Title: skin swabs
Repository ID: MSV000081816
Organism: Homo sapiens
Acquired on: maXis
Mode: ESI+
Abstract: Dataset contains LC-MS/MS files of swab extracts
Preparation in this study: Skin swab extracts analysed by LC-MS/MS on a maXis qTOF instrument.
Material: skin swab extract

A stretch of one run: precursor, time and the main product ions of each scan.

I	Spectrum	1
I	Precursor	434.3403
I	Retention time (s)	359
Peak;m/e;Intensity
1;240.232;100
2;241.235;16
3;355.283;7
4;434.346;54

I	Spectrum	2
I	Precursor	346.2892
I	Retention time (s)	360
Peak;m/e;Intensity
1;212.235;8
2;240.231;100
3;241.233;21
4;318.301;8
5;346.294;53

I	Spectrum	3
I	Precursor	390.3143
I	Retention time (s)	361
Peak;m/e;Intensity
1;212.235;5
2;240.231;100
3;241.234;16
4;362.323;9

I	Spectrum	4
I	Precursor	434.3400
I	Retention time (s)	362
Peak;m/e;Intensity
1;240.232;100
2;241.236;16
3;355.281;29
4;390.322;6
5;434.345;57

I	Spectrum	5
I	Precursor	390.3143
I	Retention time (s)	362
Peak;m/e;Intensity
1;212.237;6
2;240.231;100
3;241.237;21
4;311.262;6
5;362.327;6

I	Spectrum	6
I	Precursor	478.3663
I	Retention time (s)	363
Peak;m/e;Intensity
1;212.236;8
2;240.232;100
3;241.234;13
4;355.282;6
5;399.309;67
6;400.306;13
7;434.348;9
8;450.377;6
9;478.371;52

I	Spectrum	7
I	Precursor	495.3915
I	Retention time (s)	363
Peak;m/e;Intensity
1;212.236;5
2;228.117;5
3;239.166;4
4;240.232;100
5;241.234;22
6;254.247;45
7;255.251;19
8;355.282;6
9;435.233;6
10;450.374;10
11;451.201;7
12;452.199;6
13;457.215;7
14;478.373;98
15;479.380;28
16;480.379;7
17;492.342;5
18;492.393;6
19;493.318;5
20;493.346;6
21;493.399;11

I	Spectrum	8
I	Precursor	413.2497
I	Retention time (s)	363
Peak;m/e;Intensity
1;89.059;10
2;133.086;9
3;151.095;42
4;152.103;8
5;231.050;6
6;319.285;7
7;333.298;100
8;334.304;17
9;335.306;6

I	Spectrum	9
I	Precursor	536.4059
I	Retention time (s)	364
Peak;m/e;Intensity
1;254.247;100
2;255.251;12

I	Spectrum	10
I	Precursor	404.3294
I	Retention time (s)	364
Peak;m/e;Intensity
1;254.247;100
2;255.251;18

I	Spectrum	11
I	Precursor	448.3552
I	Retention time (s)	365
Peak;m/e;Intensity
1;254.247;100
2;255.251;13
3;448.361;20

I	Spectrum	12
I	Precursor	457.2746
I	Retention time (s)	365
Peak;m/e;Intensity
1;89.060;4
2;133.087;11
3;195.121;27
4;377.325;100
5;378.330;19

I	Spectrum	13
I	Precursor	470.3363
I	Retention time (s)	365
Peak;m/e;Intensity
1;113.964;2
2;173.134;3
3;175.147;4
4;187.147;2
5;189.162;5
6;201.164;9
7;215.183;3
8;217.106;9
9;219.172;5
10;247.167;7
11;248.171;4
12;261.181;4
13;269.160;3
14;277.203;2
15;287.167;4
16;328.187;2
17;333.298;4
18;334.307;2
19;390.144;3
20;407.337;3
21;408.143;3
22;423.325;4
23;431.161;3
24;435.322;3
25;451.318;3
26;453.334;8
27;454.344;4
28;470.343;100

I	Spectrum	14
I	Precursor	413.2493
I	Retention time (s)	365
Peak;m/e;Intensity
1;89.058;9
2;107.074;7
3;133.085;11
4;136.922;11
5;151.096;66
6;152.101;7
7;181.087;5
8;183.207;9
9;227.250;7
10;231.065;6
11;253.178;6
12;267.170;5
13;271.187;4
14;287.148;6
15;289.241;7
16;319.282;10
17;333.134;10
18;333.300;100
19;334.302;24
20;351.150;9
21;369.162;10
22;387.172;5
23;410.465;9
24;411.251;5

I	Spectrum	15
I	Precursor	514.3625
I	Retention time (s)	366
Peak;m/e;Intensity
1;85.105;5
2;133.084;8
3;177.109;12
4;181.124;6
5;187.148;14
6;223.164;6
7;233.189;7
8;234.187;6
9;239.149;9
10;247.166;8
11;277.208;5
12;377.326;10
13;386.292;6
14;393.316;12
15;403.233;10
16;411.322;14
17;421.350;5
18;425.340;22
19;431.242;16
20;432.247;14
21;434.244;6
22;438.374;8
23;457.331;12
24;471.345;35
25;499.351;9
26;511.201;5
27;512.195;6
28;514.370;100

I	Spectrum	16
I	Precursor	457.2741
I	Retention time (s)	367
Peak;m/e;Intensity
1;89.070;6
2;109.071;6
3;133.087;18
4;154.929;12
5;177.114;6
6;189.090;8
7;191.126;7
8;191.177;6
9;195.122;32
10;197.126;5
11;205.160;6
12;213.222;6
13;219.119;5
14;262.183;7
15;277.225;5
16;333.141;25
17;363.134;7
18;363.310;23
19;369.156;20
20;370.163;15
21;374.165;11
22;377.324;100
23;378.325;16
24;388.184;6
25;392.180;23
26;393.173;9
27;410.338;5
28;439.314;6

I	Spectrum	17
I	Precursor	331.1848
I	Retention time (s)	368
Peak;m/e;Intensity
1;119.082;1
2;161.058;1
3;171.081;2
4;173.052;3
5;175.147;2
6;179.070;1
7;181.054;1
8;187.067;3
9;189.127;1
10;203.107;18
11;204.109;4
12;214.101;2
13;215.107;4
14;216.107;2
15;225.131;3
16;227.106;2
17;229.121;9
18;230.122;4
19;241.117;1
20;242.128;2
21;243.147;2
22;244.142;2
23;250.995;2
24;282.316;1
25;285.180;5
26;308.890;2
27;325.865;2
28;331.189;100

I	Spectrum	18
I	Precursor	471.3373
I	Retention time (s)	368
Peak;m/e;Intensity
1;95.087;21
2;114.968;26
3;173.133;23
4;177.113;33
5;189.159;39
6;193.919;53
7;201.161;43
8;211.932;57
9;215.143;28
10;219.174;31
11;237.169;24
12;261.176;22
13;269.153;47
14;287.166;36
15;299.199;24
16;390.136;67
17;394.363;20
18;407.332;36
19;408.147;32
20;409.301;29
21;411.167;21
22;428.314;27
23;431.165;100
24;432.153;28
25;435.324;47
26;436.325;31
27;453.331;51
28;455.315;26

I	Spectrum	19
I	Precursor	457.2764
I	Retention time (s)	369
Peak;m/e;Intensity
1;117.090;5
2;126.143;6
3;136.922;13
4;195.121;37
5;206.194;5
6;220.177;5
7;225.057;8
8;229.151;5
9;232.929;5
10;269.072;5
11;299.242;6
12;315.339;6
13;319.137;5
14;333.142;5
15;335.060;5
16;351.148;19
17;363.312;13
18;369.160;32
19;376.152;4
20;377.323;100
21;378.329;25
22;378.392;5
23;389.214;5
24;392.187;13
25;395.148;4
26;439.348;7
27;455.309;8
28;455.353;7

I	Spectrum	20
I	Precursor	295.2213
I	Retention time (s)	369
Peak;m/e;Intensity
1;105.080;18
2;135.081;12
3;151.116;16
4;155.106;21
5;165.125;16
6;178.077;7
7;179.142;10
8;194.105;5
9;209.114;15
10;209.133;26
11;213.089;12
12;251.181;29
13;259.203;18
14;277.171;14
15;277.218;100
16;277.292;14
17;293.211;24
18;295.221;30

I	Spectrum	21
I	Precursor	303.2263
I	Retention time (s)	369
Peak;m/e;Intensity
1;91.043;4
2;95.080;5
3;105.070;11
4;109.103;12
5;123.117;8
6;133.106;4
7;147.121;8
8;151.148;5
9;153.092;4
10;161.128;7
11;163.111;5
12;165.127;5
13;179.107;8
14;179.880;4
15;193.124;31
16;194.128;9
17;201.164;7
18;205.123;4
19;215.143;5
20;215.178;3
21;227.179;6
22;241.202;5
23;257.227;21
24;258.234;4
25;267.214;5
26;268.214;4
27;301.207;4
28;303.230;100

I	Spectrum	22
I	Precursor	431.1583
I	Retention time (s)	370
Peak;m/e;Intensity
1;113.964;75
2;129.094;32
3;154.984;36
4;165.018;35
5;181.057;33
6;193.918;53
7;211.931;63
8;231.106;38
9;234.237;46
10;259.154;33
11;265.869;38
12;267.140;53
13;269.145;62
14;270.164;41
15;287.165;92
16;298.672;40
17;309.184;48
18;328.202;41
19;333.302;49
20;367.119;53
21;369.133;33
22;385.131;84
23;390.149;79
24;399.254;33
25;403.144;40
26;408.150;100
27;410.134;35
28;429.295;45

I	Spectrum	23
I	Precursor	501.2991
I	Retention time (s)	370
Peak;m/e;Intensity
1;99.117;8
2;121.065;7
3;133.088;24
4;169.021;6
5;188.123;6
6;196.123;6
7;203.166;7
8;206.147;9
9;225.966;8
10;239.147;16
11;254.953;8
12;343.269;12
13;349.311;7
14;362.010;7
15;378.363;6
16;403.258;6
17;421.353;100
18;422.354;53
19;423.365;22
20;424.363;15
21;432.235;6
22;450.237;7
23;453.178;7
24;463.214;7
25;483.321;6
26;498.429;6
27;499.280;9
28;499.366;8

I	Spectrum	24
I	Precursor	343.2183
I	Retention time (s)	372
Peak;m/e;Intensity
1;105.034;9
2;133.928;10
3;163.074;24
4;233.124;7
5;243.163;7
6;255.213;7
7;257.213;7
8;259.874;8
9;267.173;7
10;299.241;7
11;303.227;10
12;325.213;100
13;325.285;8
14;326.220;34
15;327.192;8
16;341.204;14
17;341.270;17
18;341.673;4
19;343.223;56

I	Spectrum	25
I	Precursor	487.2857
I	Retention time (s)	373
Peak;m/e;Intensity
1;89.059;16
2;113.958;6
3;117.092;6
4;133.088;14
5;160.093;5
6;165.090;9
7;177.116;6
8;180.033;5
9;239.149;10
10;251.189;5
11;260.234;6
12;277.222;5
13;301.289;8
14;304.361;5
15;319.215;6
16;332.238;5
17;359.199;6
18;407.335;100
19;408.335;19
20;426.312;6
21;467.232;6
22;467.378;7
23;471.335;14
24;472.337;7
25;476.138;6
26;481.260;5
27;485.309;5
28;485.377;5

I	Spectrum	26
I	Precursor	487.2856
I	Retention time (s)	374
Peak;m/e;Intensity
1;89.059;5
2;97.100;7
3;121.062;5
4;133.091;6
5;151.128;5
6;177.111;11
7;195.120;5
8;195.907;4
9;209.086;4
10;214.228;6
11;227.120;6
12;227.201;15
13;228.201;4
14;232.133;5
15;239.150;9
16;243.955;5
17;257.253;5
18;263.165;5
19;299.208;5
20;301.271;6
21;363.189;5
22;406.788;6
23;407.339;100
24;408.339;19
25;411.161;5
26;472.329;11
27;484.332;5
28;485.341;8

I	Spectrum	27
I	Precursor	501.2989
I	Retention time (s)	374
Peak;m/e;Intensity
1;89.060;22
2;102.075;11
3;109.088;7
4;133.031;8
5;133.087;34
6;134.082;10
7;160.055;8
8;177.114;16
9;221.141;10
10;227.189;7
11;239.150;24
12;240.155;9
13;254.152;12
14;348.138;7
15;359.204;7
16;378.371;8
17;407.351;9
18;421.309;11
19;421.352;100
20;422.355;18
21;424.092;9
22;424.364;8
23;469.247;11
24;481.252;18
25;483.346;7
26;498.319;9
27;498.826;10
28;499.387;10

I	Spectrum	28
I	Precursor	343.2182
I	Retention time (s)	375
Peak;m/e;Intensity
1;325.213;100
2;326.215;22
3;327.216;5
4;341.261;12

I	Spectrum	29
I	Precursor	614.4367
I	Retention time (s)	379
Peak;m/e;Intensity
1;133.087;5
2;227.201;100
3;228.204;18
4;531.386;7
5;597.422;15
6;598.426;6

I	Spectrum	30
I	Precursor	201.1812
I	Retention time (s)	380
Peak;m/e;Intensity
1;89.058;59
2;103.076;100
3;104.891;19
4;117.091;64
5;133.951;4
6;155.974;19
7;160.947;21
8;176.957;15
9;183.176;48

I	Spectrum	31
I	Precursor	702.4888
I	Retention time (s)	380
Peak;m/e;Intensity
1;99.085;7
2;133.084;14
3;177.113;7
4;217.068;6
5;227.198;69
6;228.200;10
7;228.226;10
8;268.263;9
9;341.268;100
10;342.266;29
11;343.270;14
12;383.204;48
13;384.209;9
14;385.215;6
15;545.787;6
16;555.400;7
17;575.411;9
18;576.416;10
19;577.379;7
20;605.423;16
21;619.436;30
22;620.446;24
23;621.442;11
24;622.290;7
25;685.476;18
26;699.406;7
27;699.469;6
28;700.451;18

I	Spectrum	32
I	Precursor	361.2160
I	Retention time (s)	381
Peak;m/e;Intensity
1;111.009;5
2;129.019;45
3;139.002;5
4;157.013;5
5;185.081;100
6;186.085;9
7;259.154;47
8;260.158;5

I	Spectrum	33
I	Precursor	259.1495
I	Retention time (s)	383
Peak;m/e;Intensity
1;111.009;24
2;129.019;82
3;130.026;9
4;139.001;9
5;168.081;4
6;185.082;100
7;186.084;21
8;190.020;6
9;203.090;11
10;217.144;7
11;218.015;5
12;227.200;6
13;257.024;6

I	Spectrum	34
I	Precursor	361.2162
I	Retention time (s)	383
Peak;m/e;Intensity
1;111.006;7
2;129.018;39
3;139.003;7
4;157.014;8
5;185.081;100
6;186.083;6
7;259.152;49
8;260.157;8

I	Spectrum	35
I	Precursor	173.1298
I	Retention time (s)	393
Peak;m/e;Intensity
1;90.905;21
2;91.082;6
3;131.085;36
4;131.930;9
5;132.089;5
6;132.951;4
7;137.094;6
8;149.945;3
9;151.942;5
10;173.132;100

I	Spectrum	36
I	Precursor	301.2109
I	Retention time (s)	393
Peak;m/e;Intensity
1;75.045;11
2;95.088;14
3;109.101;28
4;117.067;11
5;131.082;10
6;132.089;10
7;133.101;31
8;134.110;12
9;135.121;10
10;147.116;9
11;155.104;9
12;159.116;21
13;160.125;20
14;173.133;100
15;174.133;26
16;175.145;11
17;187.148;17
18;193.118;10
19;205.073;10
20;211.150;10
21;211.209;40
22;229.215;11
23;239.178;13
24;255.213;38
25;270.238;10
26;281.249;13
27;284.206;21
28;285.241;63

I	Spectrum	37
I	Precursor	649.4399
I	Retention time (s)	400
Peak;m/e;Intensity
1;89.049;28
2;89.063;31
3;101.062;26
4;129.089;32
5;133.085;100
6;213.021;23
7;235.134;29
8;261.224;37
9;273.242;26
10;274.140;31
11;293.203;29
12;316.234;33
13;322.242;36
14;327.185;26
15;349.267;30
16;359.211;24
17;369.283;37
18;391.923;24
19;485.331;24
20;489.300;25
21;492.287;24
22;628.430;31
23;629.407;28
24;631.436;75
25;632.434;59
26;647.329;63
27;647.439;73
28;647.513;25

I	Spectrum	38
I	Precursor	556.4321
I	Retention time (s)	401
Peak;m/e;Intensity
1;87.044;3
2;89.062;7
3;103.076;2
4;133.086;20
5;145.113;2
6;160.988;3
7;169.200;2
8;177.111;6
9;221.139;4
10;232.134;2
11;257.245;5
12;301.275;4
13;327.202;4
14;371.231;4
15;431.237;2
16;475.270;11
17;476.264;3
18;495.384;7
19;496.387;2
20;510.399;2
21;515.347;3
22;539.414;41
23;539.941;2
24;540.416;9
25;547.249;2
26;553.426;6
27;554.453;5
28;556.439;100

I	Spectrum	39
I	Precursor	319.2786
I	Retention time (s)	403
Peak;m/e;Intensity
1;85.100;4
2;89.060;43
3;113.136;8
4;133.085;29
5;151.096;100
6;257.242;7
7;300.207;4
8;319.282;37

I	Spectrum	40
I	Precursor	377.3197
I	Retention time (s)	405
Peak;m/e;Intensity
1;85.098;13
2;89.061;47
3;107.073;17
4;113.138;18
5;133.089;27
6;174.070;19
7;175.114;16
8;180.931;7
9;183.213;23
10;195.123;100
11;197.179;6
12;223.895;5
13;227.037;9
14;227.209;16
15;249.035;15
16;251.835;9
17;259.156;13
18;293.172;10
19;295.184;15
20;298.032;10
21;299.164;12
22;333.300;26
23;335.169;19
24;354.237;25
25;363.294;12
26;375.245;15

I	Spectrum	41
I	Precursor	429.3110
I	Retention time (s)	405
Peak;m/e;Intensity
1;89.059;5
2;107.089;4
3;121.066;5
4;146.063;5
5;159.119;4
6;182.077;3
7;185.130;3
8;191.125;5
9;206.162;3
10;219.179;5
11;271.150;13
12;273.231;4
13;274.145;4
14;282.273;9
15;303.234;4
16;313.209;3
17;317.266;3
18;323.158;3
19;341.194;4
20;371.227;3
21;378.214;4
22;389.153;3
23;411.305;8
24;412.311;4
25;427.294;4
26;427.358;20
27;427.450;4
28;429.317;100

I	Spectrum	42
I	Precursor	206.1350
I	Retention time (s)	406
Peak;m/e;Intensity
1;121.013;6
2;148.090;6
3;170.117;13
4;188.126;2
5;189.136;7
6;206.138;100

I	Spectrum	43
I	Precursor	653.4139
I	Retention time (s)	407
Peak;m/e;Intensity
1;125.134;3
2;145.124;2
3;164.080;2
4;171.177;3
5;200.101;3
6;228.117;2
7;233.173;2
8;238.189;2
9;260.242;2
10;263.222;2
11;331.301;2
12;336.967;2
13;347.164;3
14;419.224;3
15;488.338;2
16;506.292;2
17;531.381;2
18;532.395;2
19;536.048;2
20;553.288;5
21;554.286;2
22;563.347;2
23;575.415;11
24;576.427;4
25;609.347;3
26;650.472;3
27;651.405;3
28;653.421;100

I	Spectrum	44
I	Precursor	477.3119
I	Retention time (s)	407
Peak;m/e;Intensity
1;104.045;5
2;133.084;7
3;135.117;7
4;155.097;4
5;177.113;7
6;193.048;3
7;211.213;5
8;215.199;4
9;216.163;3
10;249.044;3
11;265.151;3
12;279.142;4
13;283.280;4
14;301.137;4
15;308.302;3
16;312.258;4
17;332.891;4
18;359.297;4
19;360.304;4
20;381.118;3
21;423.908;4
22;457.370;4
23;468.846;5
24;468.946;4
25;474.350;6
26;475.302;50
27;475.811;28
28;477.318;100

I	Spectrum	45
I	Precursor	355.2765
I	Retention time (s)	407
Peak;m/e;Intensity
1;97.063;2
2;99.062;2
3;103.058;1
4;112.008;2
5;127.098;1
6;131.092;1
7;158.947;2
8;168.115;2
9;210.173;3
10;222.930;1
11;228.118;2
12;233.785;1
13;249.262;1
14;251.257;1
15;255.194;2
16;294.255;2
17;296.279;1
18;303.331;3
19;313.289;5
20;314.291;2
21;315.098;2
22;331.302;6
23;332.115;2
24;332.306;1
25;336.198;1
26;339.228;1
27;347.190;1
28;355.281;100

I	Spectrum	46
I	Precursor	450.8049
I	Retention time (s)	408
Peak;m/e;Intensity
1;133.090;34
2;139.114;22
3;141.160;21
4;151.095;18
5;177.116;50
6;184.950;20
7;195.053;18
8;231.079;21
9;235.191;23
10;263.150;19
11;327.148;18
12;338.344;19
13;340.213;17
14;340.711;26
15;341.210;35
16;349.224;18
17;351.200;100
18;351.707;21
19;365.144;23
20;391.201;18
21;393.126;17
22;415.298;18
23;430.991;25
24;433.242;21
25;435.212;18
26;435.286;19
27;443.506;21
28;448.284;19

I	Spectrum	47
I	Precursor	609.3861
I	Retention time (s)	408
Peak;m/e;Intensity
1;89.058;33
2;99.081;51
3;101.058;30
4;171.064;34
5;173.116;42
6;185.197;34
7;205.146;42
8;227.123;30
9;228.126;50
10;229.120;40
11;243.232;77
12;244.231;38
13;281.025;33
14;287.258;31
15;348.172;35
16;351.240;45
17;375.202;50
18;387.276;35
19;509.263;35
20;525.313;33
21;531.380;71
22;532.386;49
23;592.338;35
24;606.435;43
25;606.897;100
26;607.329;77
27;607.384;56
28;607.427;67

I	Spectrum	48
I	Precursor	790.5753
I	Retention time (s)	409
Peak;m/e;Intensity
1;89.059;26
2;133.085;100
3;134.091;8
4;177.111;67
5;178.109;8
6;216.211;6
7;219.125;11
8;221.137;26
9;222.138;7
10;329.216;10
11;357.159;6
12;363.253;7
13;412.284;6
14;428.223;7
15;473.715;8
16;507.280;6
17;547.348;7
18;550.141;8
19;591.359;62
20;592.338;7
21;663.461;14
22;707.480;16
23;729.574;6
24;729.823;9
25;787.037;6
26;787.417;6
27;787.479;6
28;788.593;7

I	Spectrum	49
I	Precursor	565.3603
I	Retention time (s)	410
Peak;m/e;Intensity
1;99.933;6
2;117.087;6
3;205.143;4
4;213.139;4
5;215.091;7
6;219.118;4
7;229.217;6
8;243.230;5
9;288.187;4
10;288.269;9
11;305.271;5
12;307.253;4
13;311.081;4
14;323.105;5
15;353.215;4
16;433.362;5
17;442.289;4
18;465.247;4
19;465.366;5
20;483.261;4
21;544.735;4
22;549.803;5
23;551.927;4
24;553.561;6
25;562.374;27
26;562.877;18
27;563.361;13
28;565.367;100

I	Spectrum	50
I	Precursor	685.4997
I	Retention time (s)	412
Peak;m/e;Intensity
1;89.061;19
2;117.090;7
3;133.086;21
4;177.115;7
5;221.138;8
6;309.191;5
7;327.202;8
8;371.235;4
9;415.260;4
10;459.280;8
11;503.304;100
12;504.303;14
13;505.317;6
14;682.385;5
15;683.410;10

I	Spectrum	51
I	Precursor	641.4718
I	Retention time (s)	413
Peak;m/e;Intensity
1;89.059;15
2;133.088;10
3;134.088;5
4;177.111;22
5;185.195;4
6;221.135;9
7;265.162;7
8;299.196;4
9;415.254;13
10;459.278;100
11;460.287;19
12;639.406;7
